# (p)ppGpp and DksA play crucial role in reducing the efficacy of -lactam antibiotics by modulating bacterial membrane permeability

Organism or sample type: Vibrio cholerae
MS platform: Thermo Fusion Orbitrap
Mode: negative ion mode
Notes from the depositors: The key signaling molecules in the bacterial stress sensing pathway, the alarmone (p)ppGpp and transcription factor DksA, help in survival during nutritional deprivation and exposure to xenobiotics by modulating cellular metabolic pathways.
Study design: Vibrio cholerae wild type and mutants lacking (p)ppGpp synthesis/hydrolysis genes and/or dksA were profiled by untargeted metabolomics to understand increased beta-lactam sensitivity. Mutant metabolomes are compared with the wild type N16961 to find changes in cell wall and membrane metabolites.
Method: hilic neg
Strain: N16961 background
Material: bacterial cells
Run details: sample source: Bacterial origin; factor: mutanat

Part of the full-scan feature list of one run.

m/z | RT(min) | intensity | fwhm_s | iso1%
540.7456 | 20.09 | 8.2e3 | 60 | -
506.8054 | 20.09 | 7.9e3 | 60 | -
410.8263 | 20.09 | 7.2e3 | 87 | -
370.7498 | 20.09 | 4.4e3 | 11 | -
334.8384 | 20.12 | 2.1e4 | 73 | -
408.8283 | 20.12 | 1.1e4 | 87 | -
468.7922 | 20.12 | 7.6e3 | 76 | -
484.7585 | 20.12 | 7.0e3 | 27 | -
470.7899 | 20.12 | 5.7e3 | 58 | -
225.1861 | 20.12 | 5.2e3 | 11 | -
238.9108 | 20.12 | 4.6e3 | 99 | -
116.9723 | 20.15 | 5.3e4 | 41 | -
368.8358 | 20.15 | 2.7e4 | 661 | -
236.9186 | 20.15 | 2.1e4 | 82 | -
490.7741 | 20.15 | 8.8e3 | 78 | -
508.7456 | 20.15 | 7.2e3 | 71 | -
396.8387 | 20.15 | 5.6e3 | 73 | -
220.9446 | 20.15 | 4.8e3 | 27 | -
189.0894 | 20.15 | 4.5e3 | 12 | -
426.7938 | 20.18 | 1.0e4 | 74 | -
372.8127 | 20.18 | 8.7e3 | 92 | -
160.9681 | 20.18 | 5.1e3 | 35 | -
528.7482 | 20.18 | 4.6e3 | 27 | -
444.7658 | 20.21 | 1.3e4 | 113 | -
410.7687 | 20.21 | 1.0e4 | 78 | -
506.7480 | 20.21 | 7.7e3 | 85 | -
550.7954 | 20.21 | 5.2e3 | 43 | -
94.9804 | 20.24 | 2.1e4 | 145 | -
466.8129 | 20.24 | 1.3e4 | 564 | -
135.8946 | 20.24 | 9.1e3 | 78 | -
564.7069 | 20.24 | 5.8e3 | 85 | -
522.7793 | 20.24 | 5.6e3 | 51 | -
100.9854 | 20.24 | 5.5e3 | 67 | -
604.7825 | 20.24 | 4.4e3 | 14 | -
98.9667 | 20.27 | 5.5e4 | 122 | -
134.9255 | 20.27 | 3.3e4 | 46 | -
160.9493 | 20.27 | 2.3e4 | 89 | -
346.2965 | 20.27 | 1.0e4 | 7 | -
238.8594 | 20.27 | 9.2e3 | 76 | -
312.8488 | 20.27 | 8.8e3 | 74 | -
80.9166 | 20.27 | 6.6e3 | 191 | -
580.6806 | 20.27 | 5.3e3 | 62 | -
114.9801 | 20.30 | 5.5e4 | 90 | -
360.3122 | 20.30 | 4.5e4 | 9 | 24
328.8228 | 20.30 | 1.2e4 | 89 | -
526.7690 | 20.30 | 8.2e3 | 106 | -
108.0214 | 20.30 | 6.0e3 | 58 | -
604.7255 | 20.30 | 5.9e3 | 57 | -
394.7945 | 20.30 | 5.7e3 | 67 | -
298.8806 | 20.30 | 5.5e3 | 74 | -
542.7252 | 20.30 | 4.9e3 | 87 | -
136.9414 | 20.30 | 4.9e3 | 238 | -
558.6333 | 20.30 | 4.6e3 | 14 | -
220.8873 | 20.33 | 1.6e4 | 82 | -
424.8023 | 20.33 | 1.3e4 | 76 | -
428.7917 | 20.33 | 1.0e4 | 99 | -
446.7635 | 20.33 | 6.3e3 | 105 | -
588.7513 | 20.33 | 5.8e3 | 90 | -
158.1266 | 20.33 | 5.5e3 | 135 | -
452.8183 | 20.33 | 5.0e3 | 11 | -
158.9700 | 20.36 | 5.6e4 | 96 | -
326.8252 | 20.36 | 2.1e4 | 99 | -
310.8513 | 20.36 | 1.6e4 | 90 | -
524.7719 | 20.36 | 6.6e3 | 82 | -
354.8412 | 20.36 | 6.5e3 | 82 | -
99.0062 | 20.39 | 2.9e4 | 101 | -
110.0246 | 20.39 | 5.4e3 | 30 | -
482.7036 | 20.42 | 7.6e3 | 87 | -
556.6938 | 20.42 | 5.6e3 | 39 | -
153.0304 | 20.42 | 5.1e3 | 19 | -
125.9001 | 20.42 | 5.0e3 | 16 | -
298.8617 | 20.42 | 4.9e3 | 78 | -
544.7224 | 20.42 | 4.7e3 | 30 | -
600.7020 | 20.42 | 4.5e3 | 39 | -
346.7887 | 20.45 | 2.1e4 | 124 | -
370.8150 | 20.45 | 1.6e4 | 85 | -
508.7275 | 20.45 | 4.4e3 | 51 | -
134.8945 | 20.47 | 5.7e4 | 39 | -
116.9594 | 20.47 | 1.4e4 | 90 | -
442.7685 | 20.47 | 1.4e4 | 106 | -
384.7839 | 20.47 | 9.3e3 | 115 | -
542.7430 | 20.47 | 8.4e3 | 110 | -
386.7814 | 20.47 | 6.8e3 | 113 | -
498.7350 | 20.47 | 6.5e3 | 69 | -
416.8479 | 20.47 | 4.4e3 | 18 | -
116.9723 | 20.50 | 5.1e4 | 32 | -
228.8481 | 20.50 | 3.3e4 | 97 | -
408.7710 | 20.50 | 1.2e4 | 80 | -
134.8647 | 20.50 | 6.6e3 | 152 | -
582.6782 | 20.50 | 5.4e3 | 78 | -
159.9652 | 20.53 | 2.0e4 | 112 | -
272.8380 | 20.53 | 1.8e4 | 101 | -
304.7782 | 20.53 | 1.5e4 | 90 | -
348.7863 | 20.53 | 7.7e3 | 80 | -
108.0214 | 20.53 | 5.7e3 | 30 | -
296.8175 | 20.53 | 4.6e3 | 62 | -
173.5508 | 20.53 | 4.5e3 | 12 | -
264.8429 | 20.56 | 7.6e3 | 149 | -
214.8713 | 20.56 | 7.0e3 | 103 | -
336.8177 | 20.56 | 5.8e3 | 67 | -
196.9834 | 20.56 | 5.4e3 | 80 | -
102.0639 | 20.56 | 4.4e3 | 32 | -
212.8741 | 20.59 | 1.6e4 | 101 | -
294.8199 | 20.59 | 1.0e4 | 76 | -
434.7948 | 20.59 | 5.2e3 | 64 | -
486.6982 | 20.59 | 4.5e3 | 34 | -
330.8148 | 20.62 | 1.4e4 | 121 | -
436.7526 | 20.62 | 7.6e3 | 82 | -
540.6625 | 20.62 | 5.6e3 | 64 | -
219.1755 | 20.62 | 4.8e3 | 32 | -
160.9681 | 20.62 | 4.5e3 | 16 | -
374.9855 | 20.62 | 4.3e3 | 16 | -
482.7610 | 20.65 | 6.9e3 | 78 | -
164.0208 | 20.65 | 6.9e3 | 112 | -
74.9617 | 20.65 | 6.7e3 | 145 | -
460.7140 | 20.65 | 6.3e3 | 105 | -
236.8613 | 20.68 | 4.1e4 | 89 | -
344.7913 | 20.68 | 2.5e4 | 117 | -
310.7939 | 20.68 | 1.7e4 | 80 | -
230.8453 | 20.68 | 1.4e4 | 90 | -
582.7349 | 20.68 | 4.5e3 | 39 | -
111.0198 | 20.71 | 4.4e4 | 57 | -
246.8142 | 20.71 | 3.9e4 | 122 | -
161.9445 | 20.71 | 1.5e4 | 120 | -
566.7044 | 20.71 | 7.0e3 | 71 | -
92.9327 | 20.71 | 6.7e3 | 113 | -
534.6464 | 20.71 | 5.8e3 | 41 | -
444.7477 | 20.71 | 5.7e3 | 90 | -
444.6825 | 20.71 | 5.1e3 | 62 | -
400.7578 | 20.74 | 1.1e4 | 97 | -
274.8355 | 20.74 | 1.0e4 | 69 | -
312.7914 | 20.74 | 9.9e3 | 87 | -
476.6882 | 20.74 | 6.1e3 | 55 | -
142.0508 | 20.74 | 5.0e3 | 41 | -
207.1391 | 20.74 | 4.4e3 | 14 | -
90.9357 | 20.77 | 1.9e4 | 113 | -
133.9496 | 20.77 | 5.1e3 | 73 | -
518.6983 | 20.80 | 8.6e3 | 105 | -
466.7295 | 20.80 | 6.2e3 | 105 | -
372.7943 | 20.80 | 6.1e3 | 60 | -
446.7453 | 20.80 | 5.7e3 | 67 | -
225.1861 | 20.80 | 5.5e3 | 23 | -
558.6905 | 20.80 | 5.1e3 | 43 | -
350.7656 | 20.80 | 5.0e3 | 30 | -
232.8374 | 20.83 | 1.3e4 | 105 | -
286.8068 | 20.83 | 1.2e4 | 89 | -
212.9573 | 20.83 | 1.1e4 | 58 | -
496.6513 | 20.83 | 9.9e3 | 113 | -
250.8091 | 20.83 | 9.7e3 | 90 | -
484.7012 | 20.83 | 8.1e3 | 85 | -
332.8122 | 20.83 | 5.5e3 | 48 | -
136.9910 | 20.83 | 4.6e3 | 46 | -
420.7213 | 20.86 | 1.7e4 | 115 | -
328.8174 | 20.86 | 1.6e4 | 121 | -
136.9225 | 20.86 | 1.3e4 | 105 | -
384.7266 | 20.86 | 7.5e3 | 78 | -
348.7679 | 20.89 | 9.8e3 | 94 | -
326.1108 | 20.89 | 5.1e3 | 71 | -
302.7807 | 20.92 | 1.7e4 | 106 | -
346.7706 | 20.92 | 1.0e4 | 89 | -
288.8041 | 20.92 | 7.7e3 | 121 | -
502.7245 | 20.92 | 6.3e3 | 66 | -
460.6565 | 20.92 | 5.8e3 | 105 | -
458.7165 | 20.92 | 5.5e3 | 83 | -
468.7271 | 20.92 | 5.1e3 | 103 | -
436.6695 | 20.95 | 6.4e3 | 89 | -
434.7553 | 20.95 | 6.2e3 | 142 | -
257.2399 | 20.95 | 5.8e3 | 94 | -
574.6633 | 20.95 | 5.6e3 | 20 | -
347.7659 | 20.95 | 5.3e3 | 25 | -
230.8403 | 20.98 | 2.0e4 | 115 | -
404.7470 | 20.98 | 1.2e4 | 67 | -
320.8043 | 20.98 | 1.0e4 | 46 | -
306.7755 | 20.98 | 4.7e3 | 74 | -
298.1565 | 20.98 | 4.5e3 | 39 | -
402.7560 | 21.01 | 1.1e4 | 14 | -
134.9444 | 21.01 | 8.3e3 | 39 | -
386.7240 | 21.01 | 7.6e3 | 62 | -
576.6579 | 21.01 | 6.2e3 | 67 | -
516.7010 | 21.01 | 6.1e3 | 110 | -
594.6286 | 21.01 | 5.4e3 | 48 | -
134.9255 | 21.04 | 3.9e4 | 94 | -
418.7240 | 21.04 | 1.4e4 | 97 | -
520.6958 | 21.04 | 4.9e3 | 64 | -
370.9913 | 21.04 | 4.7e3 | 21 | -
320.7469 | 21.07 | 2.7e4 | 113 | -
494.6537 | 21.07 | 1.1e4 | 48 | -
117.9546 | 21.07 | 1.0e4 | 94 | -
169.8771 | 21.07 | 9.2e3 | 18 | -
542.6598 | 21.07 | 7.3e3 | 71 | -
420.7786 | 21.07 | 6.7e3 | 35 | -
362.7368 | 21.07 | 5.2e3 | 78 | -
113.0606 | 21.07 | 4.4e3 | 83 | -
378.7110 | 21.10 | 8.2e3 | 69 | -
398.7313 | 21.10 | 5.8e3 | 128 | -
474.6905 | 21.10 | 5.7e3 | 96 | -
500.7292 | 21.10 | 5.3e3 | 53 | -
134.8945 | 21.12 | 4.7e4 | 11 | -
398.6740 | 21.12 | 1.1e4 | 92 | -
308.7675 | 21.12 | 7.7e3 | 90 | -
